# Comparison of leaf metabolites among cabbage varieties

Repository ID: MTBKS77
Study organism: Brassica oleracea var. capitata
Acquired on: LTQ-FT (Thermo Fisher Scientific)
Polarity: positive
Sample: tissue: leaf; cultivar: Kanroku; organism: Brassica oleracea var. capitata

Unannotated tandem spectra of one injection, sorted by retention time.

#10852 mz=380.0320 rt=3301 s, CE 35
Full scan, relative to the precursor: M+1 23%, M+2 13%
311.953	100

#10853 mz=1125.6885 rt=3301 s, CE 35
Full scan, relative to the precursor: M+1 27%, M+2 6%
864.564	2
995.660	7
996.719	3
1038.718	2
1066.600	100
1067.632	49
1096.652	3
1097.657	2
1106.664	21
1107.688	13

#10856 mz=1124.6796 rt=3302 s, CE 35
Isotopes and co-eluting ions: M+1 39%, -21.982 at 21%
863.521	2
994.599	9
995.694	7
1037.670	4
1038.638	3
1065.692	100
1066.626	98
1095.701	4
1096.724	4
1105.632	21
1106.634	27

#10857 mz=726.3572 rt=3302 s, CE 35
368.395	44
641.395	10
643.243	19
646.563	23
695.285	14
704.832	100
708.217	21

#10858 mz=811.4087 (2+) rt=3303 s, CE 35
666.552	14
680.147	51
681.042	14
722.803	13
723.579	6
727.927	5
736.659	100
737.435	39
788.252	15
789.002	9
793.263	7
793.988	5
1066.459	7
1164.519	12
1165.544	19
1166.535	5
1221.665	5
1222.573	6

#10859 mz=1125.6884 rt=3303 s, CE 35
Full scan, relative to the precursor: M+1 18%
864.542	3
995.636	6
996.604	7
1038.697	4
1039.755	3
1062.641	2
1063.704	2
1065.911	12
1066.686	100
1067.627	89
1096.674	4
1097.785	3
1106.675	23
1107.658	26

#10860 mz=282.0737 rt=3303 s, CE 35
174.956	2
177.025	5
202.005	9
204.044	18
208.163	6
209.097	7
210.053	4
222.941	5
240.020	20
244.036	49
246.119	100
247.143	16
265.251	12
266.194	4

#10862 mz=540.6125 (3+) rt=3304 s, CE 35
327.073	12
405.437	34
424.505	35
441.086	12
497.829	19
524.409	14
555.872	20
627.578	7
736.656	100
797.482	12
872.169	14
966.636	39

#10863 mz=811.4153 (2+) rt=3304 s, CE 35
666.136	11
679.807	19
680.525	35
722.677	13
727.833	4
736.682	100
737.481	26
787.902	8
788.589	15
793.231	5
801.753	5
1065.502	8
1066.495	5
1164.521	14
1165.582	14
1166.585	4
1221.558	5
1222.583	6

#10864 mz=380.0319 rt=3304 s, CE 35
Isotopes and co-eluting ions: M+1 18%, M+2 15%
311.941	100

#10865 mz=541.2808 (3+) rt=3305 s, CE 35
491.511	10
497.961	4
509.826	10
525.995	7
680.198	3
736.836	100

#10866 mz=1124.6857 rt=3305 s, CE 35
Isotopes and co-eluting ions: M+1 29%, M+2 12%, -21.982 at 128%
863.520	2
864.477	2
994.577	8
995.700	7
1037.653	3
1038.577	4
1065.647	93
1066.602	100
1095.644	3
1096.736	4
1105.640	22
1106.627	26

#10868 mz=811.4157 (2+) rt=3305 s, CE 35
666.144	10
680.091	48
680.979	9
722.346	6
723.074	8
736.610	100
737.478	23
788.138	17
788.981	4
793.083	8
794.012	7
801.711	5
1065.469	7
1066.461	5
1164.557	13
1165.518	11
1221.513	5
1222.552	5

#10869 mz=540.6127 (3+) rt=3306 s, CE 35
276.233	2
365.210	3
399.133	2
412.074	8
425.313	5
475.965	3
491.429	14
496.595	8
497.882	7
506.036	6
522.315	8
572.416	3
681.676	4
736.543	100
737.449	6
898.757	3
967.295	3
1164.209	4

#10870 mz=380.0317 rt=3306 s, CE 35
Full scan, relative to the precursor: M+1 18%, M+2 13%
311.960	100

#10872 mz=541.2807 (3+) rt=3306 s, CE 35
491.435	14
497.895	4
509.841	9
525.843	4
582.991	3
680.248	5
736.707	100

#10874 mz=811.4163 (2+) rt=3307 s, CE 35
665.848	6
666.510	11
680.158	54
680.944	12
722.684	11
727.892	7
736.686	100
737.484	25
788.220	17
789.002	6
793.533	7
1065.385	5
1066.511	5
1164.505	13
1165.573	16
1166.584	4
1221.628	4
1222.604	7

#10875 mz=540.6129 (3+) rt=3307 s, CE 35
483.894	3
491.228	8
497.974	3
506.027	2
509.751	3
522.265	2
525.883	4
529.384	6
533.280	2
736.504	100
737.778	2
994.606	3

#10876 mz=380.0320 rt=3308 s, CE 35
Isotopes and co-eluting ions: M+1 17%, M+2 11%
311.927	100

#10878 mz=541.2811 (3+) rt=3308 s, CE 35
491.550	10
498.144	5
509.829	7
525.858	6
680.213	6
736.764	100

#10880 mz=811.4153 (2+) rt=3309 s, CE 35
665.816	5
666.565	11
680.133	50
680.984	12
722.731	12
736.652	100
737.458	22
787.836	7
788.571	16
793.308	6
794.078	5
801.811	5
1065.532	6
1066.560	6
1164.556	13
1165.574	13
1221.482	5
1222.504	6

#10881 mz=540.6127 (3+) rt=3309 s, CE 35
234.089	9
240.140	21
295.276	7
403.588	9
406.789	14
428.365	19
437.624	16
438.527	10
440.642	22
482.872	51
483.647	32
491.369	19
505.803	85
512.390	26
513.366	10
736.343	100

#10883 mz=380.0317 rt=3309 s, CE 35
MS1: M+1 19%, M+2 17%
311.903	100

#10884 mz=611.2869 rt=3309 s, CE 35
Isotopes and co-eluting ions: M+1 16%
195.028	13
196.141	8
236.209	7
365.217	6
366.241	12
368.283	5
369.245	11
397.269	48
398.256	91
399.253	22
436.297	6
437.181	12
448.258	41
449.268	100
450.194	27
578.339	32
579.333	11
593.231	5

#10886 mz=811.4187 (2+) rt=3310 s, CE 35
665.832	5
666.571	11
680.139	55
681.057	11
722.664	14
727.917	7
736.638	100
737.415	23
787.831	6
788.517	21
793.185	9
801.766	6
1065.488	7
1066.535	6
1164.516	16
1165.572	14
1221.500	5
1222.536	7

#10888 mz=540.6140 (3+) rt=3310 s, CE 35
231.870	3
268.068	8
289.891	3
418.069	3
452.337	10
482.972	15
509.691	6
523.770	6
525.258	3
555.581	5
626.143	4
736.497	100
774.617	3
811.604	8
1065.744	2
1194.001	6
1222.402	2

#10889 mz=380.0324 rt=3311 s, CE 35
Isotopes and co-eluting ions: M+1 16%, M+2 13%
311.938	100

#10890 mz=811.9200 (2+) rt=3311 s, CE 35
666.148	11
666.994	9
680.216	49
680.984	39
723.055	19
723.915	7
736.750	81
737.478	100
788.344	14
789.060	20
793.833	10
794.587	10
802.407	10
1066.607	10
1164.645	9
1165.682	21
1166.563	12
1222.697	9

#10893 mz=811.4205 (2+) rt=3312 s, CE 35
666.184	14
680.127	49
680.954	12
722.322	6
723.002	10
728.115	6
736.641	100
737.464	26
788.167	17
788.872	5
793.158	7
801.734	5
1065.446	7
1066.466	5
1164.513	15
1165.569	14
1221.535	6
1222.517	7

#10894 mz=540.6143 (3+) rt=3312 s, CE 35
272.341	15
392.597	28
393.527	17
455.309	7
457.584	26
467.375	10
470.255	43
489.374	8
512.511	16
519.475	25
522.531	20
523.371	41
642.681	9
671.276	30
736.396	100
